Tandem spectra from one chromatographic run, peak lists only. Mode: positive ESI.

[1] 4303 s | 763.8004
strong (>30%): 728.9003 745.8230 746.8275
weak (<5%): 255.2799 283.3184 311.3329 339.2539 353.3884 367.3859 381.4452 409.3754 438.4509 578.7208 728.1082

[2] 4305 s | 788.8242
strong (>30%): 184.0731
medium (5-30%): 770.8185
weak (<5%): 95.0850 97.1007 109.1010 111.1164 123.1166 124.9992 125.1321 137.1324 151.1477 185.0769

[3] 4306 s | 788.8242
strong (>30%): 770.9047 771.8638
medium (5-30%): 184.0711 603.6257 753.0016 753.9242 769.9480
weak (<5%): 646.7758 647.7191 714.8515 728.9062 730.9639 732.8464 746.8141

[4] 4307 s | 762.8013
strong (>30%): 184.0730
medium (5-30%): 185.0763
weak (<5%): 91.0589 95.0840 109.1013 123.1165 155.1179 186.0778 274.8259 276.8099 402.7649 474.1816 651.5563 747.4929

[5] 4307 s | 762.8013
strong (>30%): 727.8065 744.9576 745.8104
medium (5-30%): 184.0646 255.2674 269.2071 283.1752 311.2140 339.2366 395.3804 423.4616 451.3848 577.4417 709.7927

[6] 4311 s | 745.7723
strong (>30%): 727.8605
medium (5-30%): 604.7165 685.8386 687.7981 695.8040 703.7996 709.8740 713.7883 727.1251
weak (<5%): 661.5994 669.8434 671.8061 689.8445 728.9164

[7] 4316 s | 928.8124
strong (>30%): 911.8602
medium (5-30%): 578.5640 579.5687 604.5825 605.5895 606.5618 627.5505 628.5800 629.5869 635.6204 654.5923 655.5867 893.8468 911.1091

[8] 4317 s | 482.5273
strong (>30%): 426.5237
medium (5-30%): 282.3424 328.4023 356.4254 370.4353 394.4653 408.4774
weak (<5%): 286.3376 296.3603 324.4034 357.4184 358.4283 412.4643 450.5328

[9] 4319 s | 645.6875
strong (>30%): 627.7225
medium (5-30%): 165.1388 337.3460 351.3803 365.4021 379.3924 393.4188 407.4392 421.4639 435.5279 449.5177 505.5372 561.7046 589.6323

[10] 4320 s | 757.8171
strong (>30%): 739.8758
medium (5-30%): 721.8795 741.0223
weak (<5%): 184.0611 603.7009 631.8391 645.7788 655.7702 671.6702 673.7655 697.8151 699.9330 701.7840 742.8983

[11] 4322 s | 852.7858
strong (>30%): 552.6611 553.5891 578.6862 579.5568
medium (5-30%): 550.6926 551.6986 577.7886 606.6691 607.6303 835.8937
weak (<5%): 524.5825 525.5761 580.4490 835.1829

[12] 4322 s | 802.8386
strong (>30%): 785.8807
medium (5-30%): 746.9052 767.8673 783.8815 784.9402
weak (<5%): 184.0750 536.6978 659.8287 728.9445 745.9868 749.7959 756.9677 766.9731 770.8793

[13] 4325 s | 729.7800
strong (>30%): 671.7970 711.8185
medium (5-30%): 477.4866 561.6049 603.6898 631.7204 645.7537 659.6979 672.7973 673.8305 687.8939 693.7914 712.7954
weak (<5%): 669.8389

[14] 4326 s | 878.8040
strong (>30%): 577.6986 578.6622 579.5876 604.6361 605.6324
medium (5-30%): 550.5848 551.5856 603.6804 606.6406 607.6589 861.8956
weak (<5%): 549.5906 576.7349 633.6697

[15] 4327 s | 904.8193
strong (>30%): 603.7820 604.6900 605.6054 887.9280
medium (5-30%): 632.6697 633.6796 887.1381
weak (<5%): 576.5901 577.5472 578.6193 602.9273 606.6174 631.6617 869.8925

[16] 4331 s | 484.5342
strong (>30%): 329.3601 330.3634 357.3914 358.3948
medium (5-30%): 328.3567 339.3807 340.3834 356.3896 396.4468 484.5370
weak (<5%): 112.9583 125.0423 321.6858 428.4664

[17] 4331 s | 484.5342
strong (>30%): 330.3910
medium (5-30%): 357.4373 358.4168
weak (<5%): 339.3996 356.4328 396.4272

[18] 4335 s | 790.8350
strong (>30%): 755.8826
medium (5-30%): 605.6141 737.8837 773.0472 773.9384
weak (<5%): 697.8079 716.9385 756.5038 771.9725

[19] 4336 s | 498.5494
strong (>30%): 302.3353
weak (<5%): 302.9379 329.4008 330.3781 344.4280 451.5270 465.7144

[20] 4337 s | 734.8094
strong (>30%): 478.5345 734.8102
medium (5-30%): 296.3309 422.4716 479.5372 506.5652 507.5684 534.5969 716.8006 717.8044
weak (<5%): 184.0734 268.2997 450.5027 562.6279

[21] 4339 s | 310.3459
strong (>30%): 275.3044 292.2010 293.2811
medium (5-30%): 125.1599 152.1315 189.1364 198.1317 235.1417 254.2519 265.3325 268.2659 278.2891 282.2781 294.3618

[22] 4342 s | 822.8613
strong (>30%): 523.5280 549.5334 551.5878 577.5714 757.9524 770.0267 788.0266 805.0294
medium (5-30%): 563.6245 650.9449 739.9814 752.0085 774.0344 805.9459

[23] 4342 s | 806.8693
strong (>30%): 771.9408 789.0942 789.9675
medium (5-30%): 535.6969 731.9302 753.9882 787.9529
weak (<5%): 217.1908 534.9269 549.6605 608.7678 731.0679 743.9680 751.7951

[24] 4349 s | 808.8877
strong (>30%): 790.8345
medium (5-30%): 753.6758 772.8983 773.8665 791.8144
weak (<5%): 535.5120 537.4814 549.4935 755.8749 759.9324

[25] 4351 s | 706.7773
strong (>30%): 689.7870
medium (5-30%): 356.3839 688.8197
weak (<5%): 153.1175 184.0509 284.3083 285.2494 300.3139 328.3485 340.3221 341.3985 342.3511 381.4136 671.7524

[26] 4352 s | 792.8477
strong (>30%): 757.7896 775.8232
medium (5-30%): 607.5916 739.8519 774.7306
weak (<5%): 356.3823 493.3983 521.4691 635.7123 651.6140 718.8309 729.9050 731.9636 736.8097

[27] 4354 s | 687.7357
strong (>30%): 669.8117
medium (5-30%): 421.4961 463.5305 477.5326 491.6584 505.6704 519.5804 533.5948 547.7146 561.6642 589.6376 603.6765 617.8212 631.7415

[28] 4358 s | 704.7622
strong (>30%): 284.2979 340.3733 686.8348 687.7900
medium (5-30%): 380.3334 668.8827 669.7582
weak (<5%): 184.1281 312.3797 320.3555 326.3545 338.3244 606.6731 686.1538

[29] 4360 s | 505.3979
strong (>30%): 487.4726
medium (5-30%): 109.1427 137.0936 139.1680 151.1861 281.3163 291.3396 299.1843 323.2265 392.0240 393.3682 416.9257 488.3856 497.0003

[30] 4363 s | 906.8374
strong (>30%): 578.6383 579.6095 604.6753 605.6774 606.6447 607.6000 633.6622 889.9337
medium (5-30%): 577.5911 603.6285 632.6691 635.6380 660.6963 661.6769

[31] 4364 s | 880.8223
strong (>30%): 578.6307 579.6085 580.5930 581.5582 606.6449 607.5883
medium (5-30%): 551.5904 552.5721 553.5520 577.6596 605.6471 635.6413 863.1439 863.8883

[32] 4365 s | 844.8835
strong (>30%): 827.9969 828.9880
medium (5-30%): 537.8260 790.0225 800.0563 809.9859 811.0223
weak (<5%): 561.7468 660.7087 690.9158 769.9827 793.0238 811.9598 826.9917

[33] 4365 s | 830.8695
strong (>30%): 812.9218
medium (5-30%): 184.0570 794.9979 814.0059
weak (<5%): 564.6372 689.5233 754.8944 756.9955 770.8853 773.0748 774.8116 788.9937 795.9496 800.7513

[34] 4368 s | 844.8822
strong (>30%): 827.0233 827.9672
medium (5-30%): 184.0701 536.6772 659.6399 701.9647 789.0223 799.0314 809.0317 810.0148
weak (<5%): 771.0041 784.9586 786.7158 792.0124

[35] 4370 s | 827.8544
strong (>30%): 809.9554
medium (5-30%): 309.3203 323.2461 351.2974 575.4640 770.0240 771.9360 781.9416 791.9478
weak (<5%): 281.2384 379.3619 407.4742 421.4789 659.8254

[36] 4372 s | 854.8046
strong (>30%): 552.5634 553.5784 580.6212 581.5771
medium (5-30%): 551.5912 579.6810 609.6597 837.0131
weak (<5%): 607.6874 608.6516 794.9026 796.9174 836.2647 837.8054

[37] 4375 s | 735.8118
strong (>30%): 719.8336
medium (5-30%): 356.4096 680.8186 718.2726 719.1328
weak (<5%): 167.1845 184.2108 300.3535 301.3610 357.4337 371.3795 414.4871 582.6632 701.6749

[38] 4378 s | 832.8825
strong (>30%): 184.0730
medium (5-30%): 267.2677
weak (<5%): 109.1010 123.1166 124.9994 185.0770 239.2363 295.3013 298.3084 323.3292 532.5822 548.5749 758.8440 814.8818

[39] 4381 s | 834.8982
strong (>30%): 799.8512 817.9160
medium (5-30%): 563.5970 781.9254 817.0640
weak (<5%): 184.1228 474.4352 535.5356 549.5219 550.6362 761.0290 771.9191 773.8989 778.9388

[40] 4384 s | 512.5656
strong (>30%): 357.3912 358.3944
medium (5-30%): 356.3878
weak (<5%): 139.9822 175.8732 336.1425 339.3812 340.3843 377.9778 392.1162 397.0120

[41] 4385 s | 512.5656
strong (>30%): 357.4653 358.4319
medium (5-30%): 356.5149

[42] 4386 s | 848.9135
strong (>30%): 813.8846 831.0505 831.9326
medium (5-30%): 549.5305 551.6072 575.4920 577.5199 772.9993 773.8925 795.9485 812.7523
weak (<5%): 217.0468 792.8568 793.7134

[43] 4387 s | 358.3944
strong (>30%): 339.4576
medium (5-30%): 340.4403

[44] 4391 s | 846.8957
strong (>30%): 813.0034 830.0541 830.9721
medium (5-30%): 217.1442 259.2437 548.6505 563.5598 576.7741 662.8212 676.8068 791.9147 794.8801 812.0889
weak (<5%): 269.0089

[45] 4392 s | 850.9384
strong (>30%): 832.9093
medium (5-30%): 551.5297 577.4939 795.7864 814.9692 815.9871 833.9625 850.9507
weak (<5%): 523.4944 549.4658 579.5569 605.6279 797.9592 801.8706

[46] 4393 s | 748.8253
strong (>30%): 731.8028
medium (5-30%): 300.3381 342.2998 356.4260 370.3681 729.9022 730.9662
weak (<5%): 167.1485 184.1581 328.3227 340.3523 341.3836 364.2568 713.7928

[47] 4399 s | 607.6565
strong (>30%): 607.6564
medium (5-30%): 282.3148 296.3308 352.3937 590.6575
weak (<5%): 283.3194 338.3786 356.3873 588.6390

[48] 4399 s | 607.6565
strong (>30%): 607.6638
weak (<5%): 588.8041 590.8416

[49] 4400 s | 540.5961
strong (>30%): 300.3256 301.3288 302.3319 339.3810
medium (5-30%): 329.3597 330.3627 338.3778 340.3843 410.4618 452.5095
weak (<5%): 328.3560 409.4595 451.5025 540.5969

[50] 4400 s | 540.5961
strong (>30%): 301.3657 302.3194
medium (5-30%): 338.4032 339.4223
weak (<5%): 329.3924 330.3871 451.5499

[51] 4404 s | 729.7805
strong (>30%): 711.7396
medium (5-30%): 393.3445 435.4136 449.4265 505.5328 533.5704 547.5620 589.5939 603.6678 617.6968 631.6477 645.6655 659.7296 673.7476

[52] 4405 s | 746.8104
strong (>30%): 728.9456 729.8777
medium (5-30%): 184.0860 340.3539 605.5978 710.8594 711.8651
weak (<5%): 326.3715 393.0967 603.6783 648.7923 688.8043 700.8646 728.1004

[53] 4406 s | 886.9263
strong (>30%): 870.0090 871.0016
medium (5-30%): 603.6361 831.9468 852.0758 853.0079
weak (<5%): 631.7824 732.9199 812.0170 814.1031 834.1302 846.0089 854.1078 860.1030

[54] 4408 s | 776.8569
strong (>30%): 759.8635
medium (5-30%): 370.3606 759.0449
weak (<5%): 155.1461 167.2098 169.1450 181.1913 183.1306 195.1368 197.2361 211.1632 300.3295 741.9620 757.8886

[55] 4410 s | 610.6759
strong (>30%): 296.3312 297.3346 352.3941 353.3973 591.6636 610.6767
medium (5-30%): 298.3378 300.3261 301.3291 354.4003 356.3888 357.3917 592.6674
weak (<5%): 339.3813

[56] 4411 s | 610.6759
strong (>30%): 591.8207
medium (5-30%): 592.8125

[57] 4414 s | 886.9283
strong (>30%): 868.9670 869.9341
medium (5-30%): 743.7095 830.8972 850.9112 851.9303
weak (<5%): 184.0840 812.9991 826.9058 829.0218 830.0607 834.0038 844.9770 868.3058

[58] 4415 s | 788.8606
strong (>30%): 690.7365 753.8700 770.9064 771.8710
medium (5-30%): 184.0043 193.1652 603.6142 704.8134 730.8050 732.8495 746.8095 752.9162 754.8812 769.9699

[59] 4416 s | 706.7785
strong (>30%): 356.3976 552.6002 688.7906 689.7728
medium (5-30%): 184.0970 352.4101 618.7170 636.7531 660.7078
weak (<5%): 328.3128 357.4202 366.4488 619.6439 671.7029

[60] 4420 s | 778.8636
strong (>30%): 761.9039
medium (5-30%): 372.4204 760.7728
weak (<5%): 155.1395 169.2074 171.2105 197.2288 198.2276 211.2606 370.4006 390.3417 392.3711 743.8165 759.4710

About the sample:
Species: Homo sapiens
Acquired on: LTQ Orbitrap Velos
Sample: extract: MPLEx chloroform phase (lipids); method: lipidomics, positive mode, HSS T3 column, LTQ Orbitrap Velos; material: primary human microvascular endothelial cells; time: 0 h; treatment: mock infection
Data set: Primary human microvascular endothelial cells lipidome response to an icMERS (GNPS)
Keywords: omics, lipidomics, MERS-CoV
